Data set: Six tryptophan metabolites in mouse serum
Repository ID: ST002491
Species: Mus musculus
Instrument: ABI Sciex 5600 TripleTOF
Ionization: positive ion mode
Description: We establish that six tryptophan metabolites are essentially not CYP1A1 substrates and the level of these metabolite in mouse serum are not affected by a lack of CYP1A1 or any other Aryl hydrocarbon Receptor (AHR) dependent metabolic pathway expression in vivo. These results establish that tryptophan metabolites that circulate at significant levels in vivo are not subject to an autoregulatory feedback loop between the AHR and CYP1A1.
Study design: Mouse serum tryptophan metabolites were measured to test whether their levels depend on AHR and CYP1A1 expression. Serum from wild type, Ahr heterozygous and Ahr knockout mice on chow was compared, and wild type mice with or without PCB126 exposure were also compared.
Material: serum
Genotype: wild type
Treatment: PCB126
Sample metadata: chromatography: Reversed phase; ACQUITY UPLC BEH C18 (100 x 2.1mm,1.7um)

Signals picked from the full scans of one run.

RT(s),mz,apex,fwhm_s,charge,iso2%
670,236.9385,2.8e2,17,-,-
670,186.2211,2.5e2,26,-,-
670,513.3497,2.5e2,29,-,-
670,407.2624,2.4e2,14,-,-
670,403.2288,2.4e2,36,-,-
670,397.2268,2.4e2,21,-,-
670,715.4758,1.8e2,14,-,-
672,375.2019,2.2e3,21,-,-
672,294.1949,3.3e2,17,-,-
672,427.3166,2.8e2,21,-,-
672,309.1679,2.6e2,26,-,-
677,223.1327,6.1e2,14,-,-
677,279.0931,3.5e2,26,-,-
677,349.1939,2.9e2,24,-,-
677,97.9994,1.8e2,12,-,-
680,112.9554,1.5e3,102,-,-
682,131.9294,3.8e2,88,-,-
682,431.2198,2.2e2,21,-,-
684,308.2095,3.0e2,17,-,-
684,357.2219,1.7e2,14,-,-
684,90.5066,1.4e2,12,-,-
687,109.1009,1.5e3,7,-,-
687,128.9508,4.8e2,102,-,-
689,373.2758,1.2e3,17,-,-
689,497.3291,5.2e2,12,-,-
689,510.3309,4.5e2,10,-,-
689,650.4164,4.2e2,36,-,-
689,579.4052,4.0e2,17,-,-
689,564.3823,2.0e2,17,-,-
691,671.4511,7.1e2,19,-,-
691,597.4189,5.4e2,33,-,-
691,418.2510,5.4e2,7,-,-
691,601.4365,5.3e2,76,-,-
691,295.1893,4.9e2,36,-,-
691,388.2396,4.7e2,21,-,-
691,465.3068,4.5e2,31,-,-
691,72.9367,4.5e2,93,-,-
691,345.1881,4.2e2,50,-,-
691,423.2589,3.9e2,31,-,-
691,344.1758,3.6e2,74,-,-
691,437.2747,3.5e2,36,-,-
691,125.9852,3.3e2,71,-,-
691,84.9594,3.2e2,121,-,-
691,357.1524,3.1e2,21,-,-
691,257.2475,2.8e2,95,-,-
694,339.1782,1.5e3,7,-,-
694,487.2929,7.1e2,17,-,-
694,429.2476,7.0e2,21,-,-
694,186.9559,7.0e2,50,-,-
694,113.9629,6.5e2,116,-,-
694,117.9342,5.5e2,105,-,-
694,643.4537,4.4e2,36,-,-
694,333.2235,4.3e2,21,-,-
694,286.1350,4.2e2,31,-,-
694,613.4104,4.2e2,21,-,-
694,801.5558,4.2e2,29,-,-
694,669.4058,3.5e2,36,-,-
694,142.9651,3.1e2,74,-,-
694,208.9437,3.0e2,43,-,-
694,645.4621,3.0e2,48,-,-
694,521.3723,3.0e2,24,-,-
694,299.1104,2.9e2,50,-,-
694,81.9370,2.9e2,90,-,-
694,614.4495,2.4e2,17,-,-
696,237.1486,1.8e3,12,-,-
696,758.5328,3.9e2,33,-,-
696,145.9291,2.9e2,62,-,-
696,659.4786,2.7e2,29,-,-
696,258.8865,2.7e2,69,-,-
696,145.9542,2.5e2,14,-,-
696,309.1695,2.0e2,19,-,-
696,114.9705,1.8e2,31,-,-
699,268.1885,1.2e3,14,-,-
699,211.1686,1.0e3,14,-,-
699,193.1577,9.3e2,10,-,-
699,383.1829,8.9e2,19,-,-
699,273.2537,4.5e2,12,-,-
699,319.2152,3.1e2,45,-,-
701,283.1729,7.9e2,12,-,-
701,316.1829,3.6e2,19,-,-
701,577.3554,3.4e2,17,-,-
701,673.2279,3.4e2,24,-,-
701,679.4606,3.1e2,17,-,-
701,249.1704,2.9e2,21,-,-
701,802.5567,2.7e2,43,-,-
701,263.1593,2.6e2,10,-,-
701,603.3727,2.3e2,24,-,-
701,125.9632,2.0e2,21,-,-
701,393.2100,1.9e2,21,-,-
703,158.1537,2.2e3,10,-,-
703,389.2170,2.1e3,10,-,-
703,130.9659,1.5e3,105,-,-
703,548.3484,5.9e2,52,-,-
703,305.1644,5.4e2,14,-,-
703,358.1930,5.3e2,24,-,-
703,707.4554,5.2e2,24,-,-
703,589.3544,4.9e2,59,-,-
703,357.2244,3.8e2,64,-,-
703,53.0156,3.6e2,95,-,-
703,523.3454,3.6e2,48,-,-
703,71.9290,3.6e2,90,-,-
703,97.9680,3.3e2,93,-,-
703,341.1970,2.9e2,21,-,-
703,236.9381,2.8e2,29,-,-
703,264.1580,1.9e2,17,-,-
706,253.1429,5.0e2,31,-,-
706,241.1415,1.6e2,17,-,-
708,207.1375,4.8e2,17,-,-
710,277.1413,1.5e3,12,1,-
710,299.1452,1.2e3,19,-,-
710,223.1691,4.0e2,17,-,-
710,279.0940,3.8e2,24,-,-
713,339.1779,1.1e3,10,-,-
713,299.1837,6.5e2,12,-,-
713,279.1556,5.8e2,26,-,-
713,365.1956,4.5e2,21,-,-
713,373.1863,4.1e2,45,-,-
713,728.4903,3.6e2,52,-,-
713,403.2299,3.5e2,29,-,-
713,606.3847,3.2e2,14,-,-
713,55.0070,2.6e2,24,-,-
713,115.0746,2.4e2,55,-,-
715,512.3454,1.3e3,45,-,-
715,487.2986,4.9e2,24,-,-
715,294.1936,3.6e2,24,-,-
715,501.3799,2.2e2,17,-,-
715,357.1536,1.9e2,17,-,-
715,443.2615,1.7e2,12,-,-
715,373.2726,1.5e2,12,-,-
718,267.1573,8.9e2,14,-,-
718,311.1821,6.5e2,19,-,-
718,485.3545,2.7e2,17,-,-
720,342.2646,1.5e3,12,-,-
720,261.1457,7.7e2,14,-,-
720,221.1527,6.7e2,38,-,-
720,333.2027,3.0e2,19,-,-
722,289.1408,5.0e2,17,-,-
722,309.2036,4.7e2,24,-,-
722,285.2799,3.1e2,14,-,-
722,637.4506,2.8e2,38,-,-
725,550.3146,6.4e2,17,-,-
725,197.0785,6.0e2,131,-,-
725,424.2924,4.5e2,59,-,-
725,415.3207,4.4e2,10,-,-
725,641.4104,4.0e2,19,-,-
725,540.3779,3.9e2,24,-,-
725,241.8836,3.8e2,116,-,-
725,423.2943,3.7e2,26,-,-
725,327.2153,3.1e2,17,-,-
725,138.9758,3.0e2,38,-,-
725,258.1413,2.8e2,12,-,-
725,758.5306,2.6e2,24,-,-
725,558.3171,2.6e2,14,-,-
727,343.1733,1.8e3,112,-,-
727,534.3190,1.3e3,10,-,-
727,368.2683,1.1e3,33,-,-
727,386.2902,1.1e3,12,-,-
727,672.4534,9.0e2,26,-,-
727,482.3020,5.5e2,17,-,-
727,464.2822,5.2e2,14,-,-
727,186.2214,5.0e2,17,-,-
727,388.2402,4.5e2,31,-,-
727,463.3263,4.3e2,52,-,-
727,430.2503,3.7e2,31,-,-
727,653.4463,3.7e2,57,-,-
727,553.3232,3.6e2,26,-,-
727,238.1519,3.4e2,26,-,-
727,477.3047,2.8e2,21,-,-
727,339.2155,2.2e2,14,-,-
729,485.3266,1.4e3,12,-,-
729,503.3176,6.7e2,31,-,-
729,429.2447,4.2e2,21,-,-
729,347.1807,2.8e2,40,-,-
729,321.1675,2.6e2,21,-,-
729,69.9933,2.1e2,74,-,-
729,295.1538,1.7e2,19,-,-
732,287.1482,1.4e3,17,-,-
732,473.3257,8.1e2,29,-,-
732,275.1631,4.3e2,17,-,-
732,90.5065,2.3e2,29,-,-
734,329.1935,2.1e3,150,1,-
734,313.2011,2.0e3,14,-,-
734,303.2196,1.9e3,10,-,-
734,264.1595,3.4e2,21,-,-
737,457.3314,1.4e3,33,1,-
737,245.0774,1.3e3,7,-,-
737,730.4935,8.4e2,24,-,-
737,149.0231,8.0e2,12,-,-
737,525.3211,7.1e2,50,-,-
737,311.2229,5.6e2,24,-,-
737,503.2832,5.0e2,64,-,-
737,423.1994,4.8e2,21,-,-
737,140.0678,4.6e2,135,-,-
737,383.2042,4.3e2,14,-,-
737,611.3629,4.1e2,21,-,-
737,592.3759,4.1e2,29,-,-
737,369.1916,4.0e2,48,-,-
737,537.3604,4.0e2,21,-,-
737,313.9057,3.6e2,67,-,-
737,691.4211,3.4e2,26,-,-
737,545.3306,2.7e2,19,-,-
737,133.9284,2.4e2,97,-,-
739,447.1974,2.2e3,12,-,-
739,233.1530,2.2e3,7,-,-
739,373.2749,2.0e3,10,-,-
739,439.3200,1.1e3,21,-,-
739,369.2253,1.0e3,69,-,-
739,633.3812,8.0e2,24,-,-
739,308.2061,5.9e2,24,-,-
739,294.1991,5.8e2,48,-,-
739,482.3330,5.8e2,55,-,-
739,365.1954,5.6e2,45,-,-
739,655.4618,5.5e2,21,-,-
739,674.5035,5.0e2,29,-,-
739,253.1431,4.8e2,21,-,-
739,471.2351,4.6e2,21,-,-
739,437.3039,4.5e2,17,-,-
739,388.2451,4.4e2,12,-,-
739,474.3290,3.6e2,19,-,-
739,774.5541,3.6e2,19,-,-
739,249.1476,3.5e2,26,-,-
739,116.0705,3.4e2,52,-,-
739,446.2813,2.5e2,24,-,-
741,215.1254,2.2e3,147,-,-
741,257.1360,1.7e3,107,-,-
741,266.1748,9.0e2,12,-,-
741,393.2977,7.9e2,24,-,-
741,241.1049,7.6e2,133,-,-
741,445.2415,6.5e2,76,-,-
741,271.1161,5.8e2,93,-,-
741,504.3248,4.4e2,38,-,-
741,302.1654,3.9e2,74,-,-
741,341.1575,3.7e2,26,-,-
741,657.4299,3.2e2,21,-,-
744,524.3070,1.0e3,14,-,-
744,529.2610,5.0e2,14,-,-
744,379.2351,4.4e2,57,-,-
746,356.2804,1.1e3,19,-,-
746,299.1812,6.5e2,10,-,-
746,247.1306,6.2e2,26,-,-
746,279.1586,5.0e2,74,-,-
746,360.2079,3.9e2,93,-,-
746,687.4719,3.7e2,19,-,-
748,355.2110,1.3e3,10,-,-
748,540.3760,6.2e2,14,-,-
748,451.2893,5.9e2,50,-,-
748,587.4196,4.2e2,45,-,-
748,435.2952,4.0e2,17,-,-
748,314.1646,3.8e2,21,-,-
748,118.0859,3.7e2,138,-,-
748,339.2203,3.6e2,24,-,-
748,272.1560,3.6e2,31,-,-
748,199.1685,3.5e2,26,-,-
748,268.1889,3.0e2,26,-,-
748,101.0593,3.0e2,59,-,-
748,99.9686,2.6e2,24,-,-
751,538.3511,1.5e3,10,-,-
751,560.3316,1.0e3,10,-,-
751,415.2311,9.5e2,26,-,-
751,199.0939,9.0e2,147,-,-
751,382.2810,8.1e2,57,-,-
751,390.2553,8.0e2,38,-,-
751,239.1638,5.0e2,52,-,-
751,785.5264,5.0e2,52,-,-
751,613.4086,4.8e2,21,-,-
751,449.3253,4.6e2,17,-,-
751,233.1147,4.6e2,19,-,-
751,157.0833,4.6e2,126,-,-
751,286.1352,3.5e2,14,-,-
751,110.0083,2.9e2,116,-,-
753,301.1624,2.1e3,150,-,-
753,325.1996,1.7e3,10,-,-
753,285.2059,1.5e3,10,-,-
753,251.1834,1.3e3,40,-,-
753,323.1837,7.5e2,33,-,-
753,344.1758,4.9e2,21,-,-
753,303.1566,4.9e2,43,-,-
753,258.1406,2.8e2,17,-,-
756,400.2414,2.1e3,10,-,-
756,281.1728,9.4e2,24,-,-
756,263.1635,7.9e2,17,-,-
756,265.1792,7.7e2,57,-,-
756,497.3262,7.6e2,38,-,-
756,471.3097,5.1e2,14,-,-
756,475.3418,5.0e2,14,-,-
758,358.2944,2.1e3,10,-,-
758,453.3364,1.9e3,14,1,-
758,533.3298,1.1e3,140,-,-
760,243.1205,1.3e3,135,-,-
760,327.2158,1.3e3,14,-,-
760,285.1310,1.3e3,147,-,-
760,333.1676,1.2e3,10,-,-
760,414.3203,1.2e3,7,1,-
760,351.2372,1.1e3,90,-,-
760,368.2683,1.1e3,21,-,-
760,362.2549,9.4e2,17,-,-
760,440.2854,8.8e2,36,-,-
760,465.3094,8.5e2,29,-,-
760,353.2324,6.3e2,29,-,-
760,310.2276,6.1e2,40,-,-
760,481.3357,5.6e2,38,-,-
760,645.4585,5.1e2,62,-,-
760,456.3184,5.0e2,45,-,-
760,209.1537,4.7e2,10,-,-
760,640.4346,4.6e2,24,-,-
763,475.2885,1.5e3,76,-,-
763,392.2834,1.5e3,14,-,-
763,605.3885,1.1e3,74,-,-
763,338.2191,9.4e2,71,-,-
763,305.1755,8.7e2,33,-,-
763,347.1743,8.6e2,14,-,-
763,413.2952,6.7e2,26,-,-
763,595.4044,5.9e2,48,-,-
763,443.3398,5.8e2,48,-,-
763,697.4692,5.8e2,38,-,-
763,427.3086,5.7e2,36,-,-
763,299.1850,5.7e2,36,-,-
763,293.1731,5.6e2,48,-,-
763,427.2107,5.1e2,33,-,-
763,297.2060,4.4e2,52,-,-
763,650.4161,4.4e2,24,-,-
763,484.3114,4.1e2,19,-,-
763,231.1590,3.5e2,93,-,-
765,293.1985,1.5e3,43,-,-
765,534.3227,7.7e2,29,-,-
765,561.3312,6.6e2,52,-,-
765,473.2713,5.2e2,64,-,-
765,297.1383,5.1e2,36,-,-
765,402.2189,3.4e2,29,-,-
765,191.1281,3.1e2,71,-,-
767,235.1680,9.9e2,40,-,-
767,305.1713,9.4e2,31,-,-
767,223.1689,5.6e2,33,-,-
767,263.1608,4.9e2,24,-,-
767,283.1875,4.6e2,48,-,-
767,302.1671,3.3e2,12,-,-
770,455.3118,9.0e2,48,-,-
770,323.1472,8.1e2,19,-,-
770,479.3247,3.8e2,21,-,-
772,493.1939,1.9e3,10,-,-
772,351.2143,1.2e3,67,-,-
772,490.2997,1.0e3,12,-,-
772,255.1204,7.1e2,131,-,-
772,179.1430,6.8e2,12,-,-
772,585.3381,6.4e2,26,-,-
772,554.3599,6.2e2,57,-,-
772,274.1712,5.6e2,86,-,-
772,497.3320,5.2e2,17,-,-
772,671.4535,4.9e2,14,-,-
772,641.4112,4.8e2,21,-,-
772,138.9781,3.2e2,33,-,-
772,305.2071,3.2e2,24,-,-
775,487.3408,2.2e3,10,-,-
775,453.1912,1.3e3,10,-,-
775,442.3372,1.1e3,62,-,-
775,316.1820,9.1e2,55,-,-
775,687.4788,8.8e2,19,-,-
775,463.3256,8.0e2,33,-,-
775,757.5293,7.9e2,48,-,-
775,335.1264,7.1e2,131,-,-
775,193.1585,7.0e2,36,-,-
775,411.2791,7.0e2,14,-,-
775,347.2436,6.5e2,74,-,-
775,473.3236,5.8e2,21,-,-
775,289.1772,5.5e2,21,-,-
775,324.2379,5.1e2,52,-,-
775,441.2967,5.1e2,17,-,-
775,115.9634,4.7e2,55,-,-
775,363.2154,4.4e2,26,-,-
775,606.3915,4.2e2,26,-,-
775,279.0942,4.0e2,26,-,-
775,184.0583,4.0e2,59,-,-
775,559.4236,3.8e2,59,-,-
775,130.1589,3.6e2,105,-,-
777,466.2973,9.4e2,17,-,-
777,251.1644,5.5e2,71,-,-
777,423.2941,4.9e2,36,-,-
777,321.2050,4.7e2,29,-,-
777,85.9406,4.2e2,74,-,-
779,366.2416,1.8e3,10,-,-
779,211.1336,1.8e3,19,-,-
779,468.3190,1.1e3,64,-,-
779,423.3277,1.1e3,19,-,-
779,150.1279,3.3e2,26,-,-
782,387.1974,1.5e3,14,-,-
782,313.1624,1.4e3,140,-,-
782,295.1896,1.2e3,21,-,-
782,700.4918,1.2e3,7,-,-
782,561.3598,8.7e2,12,-,-
782,255.1957,8.5e2,24,-,-
782,227.0884,7.7e2,21,-,-
782,663.4291,6.7e2,55,-,-
782,317.1757,5.6e2,36,-,-
782,423.2599,5.6e2,55,-,-
784,716.5165,1.8e3,12,-,-
784,135.0807,1.7e3,7,-,-
784,446.2527,1.1e3,12,-,-
784,267.1954,9.4e2,19,-,-
784,473.2632,8.5e2,12,-,-
784,393.2288,8.1e2,21,-,-
